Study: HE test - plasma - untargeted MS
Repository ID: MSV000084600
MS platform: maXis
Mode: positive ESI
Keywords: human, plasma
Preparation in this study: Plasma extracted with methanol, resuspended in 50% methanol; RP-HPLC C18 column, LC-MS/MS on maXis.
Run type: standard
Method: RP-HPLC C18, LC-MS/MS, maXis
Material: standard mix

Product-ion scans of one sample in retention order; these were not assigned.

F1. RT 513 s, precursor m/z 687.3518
123.0421 (38), 137.0573 (21), 181.0834 (18), 184.0727 (100), 195.0998 (21), 197.0790 (21), 223.0937 (18), 237.1089 (26), 255.1207 (22), 329.1555 (24)

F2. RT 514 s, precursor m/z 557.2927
123.0418 (100), 181.0835 (42), 183.0625 (30), 193.0852 (32), 195.0982 (30), 197.0775 (46), 209.0779 (39), 223.0943 (44), 237.1103 (54), 255.1199 (36)

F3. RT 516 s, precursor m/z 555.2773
123.0410 (100), 123.0818 (38), 137.0575 (44), 181.0831 (60), 197.0785 (43), 209.0794 (44), 223.0939 (37), 237.1087 (64), 267.1200 (40), 295.1529 (42)

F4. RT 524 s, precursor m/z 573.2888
123.0410 (100), 137.0563 (43), 181.0836 (79), 197.0777 (72), 209.0771 (52), 223.0952 (37), 237.1090 (52), 255.1178 (57), 295.1517 (43), 329.1577 (82)

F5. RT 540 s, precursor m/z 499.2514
123.0412 (100), 137.0570 (50), 179.0688 (38), 179.1039 (41), 181.0826 (52), 209.0795 (53), 223.0930 (42), 237.1097 (67), 255.1202 (38), 295.1537 (52)

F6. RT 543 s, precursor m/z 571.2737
123.0411 (100), 123.0798 (44), 137.0552 (48), 181.0836 (60), 195.0991 (44), 197.0779 (73), 209.0790 (79), 237.1100 (65), 267.1204 (47), 329.1575 (57)

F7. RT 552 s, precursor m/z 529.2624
123.0413 (100), 137.0576 (62), 181.0831 (67), 195.1003 (37), 197.0784 (46), 209.0776 (86), 251.1228 (34), 255.1198 (46), 267.1206 (56), 283.1154 (33)

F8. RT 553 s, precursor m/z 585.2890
123.0419 (100), 123.0814 (46), 137.0555 (54), 181.0837 (97), 183.0638 (60), 209.0783 (94), 223.0937 (45), 255.1187 (42), 267.1206 (41), 329.1586 (63)

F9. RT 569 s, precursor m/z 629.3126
123.0411 (100), 137.0568 (56), 181.0828 (68), 197.0782 (62), 209.0783 (55), 255.1192 (51), 311.1473 (44), 313.1610 (39), 323.1446 (41), 329.1564 (89)

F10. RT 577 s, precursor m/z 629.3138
123.0411 (94), 137.0577 (57), 181.0842 (54), 195.0986 (34), 197.0781 (59), 209.0771 (40), 237.1094 (45), 255.1198 (36), 323.1459 (36), 329.1561 (100)

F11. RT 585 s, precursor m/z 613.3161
123.0418 (94), 137.0570 (79), 179.0674 (50), 181.0845 (55), 195.0980 (65), 197.0784 (50), 209.0784 (59), 237.1099 (59), 329.1569 (100), 341.1549 (53)

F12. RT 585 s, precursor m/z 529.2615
123.0414 (100), 123.0797 (45), 137.0565 (42), 181.0832 (62), 193.0824 (43), 197.0782 (59), 209.0777 (66), 223.0948 (53), 255.1201 (51), 283.1131 (55)
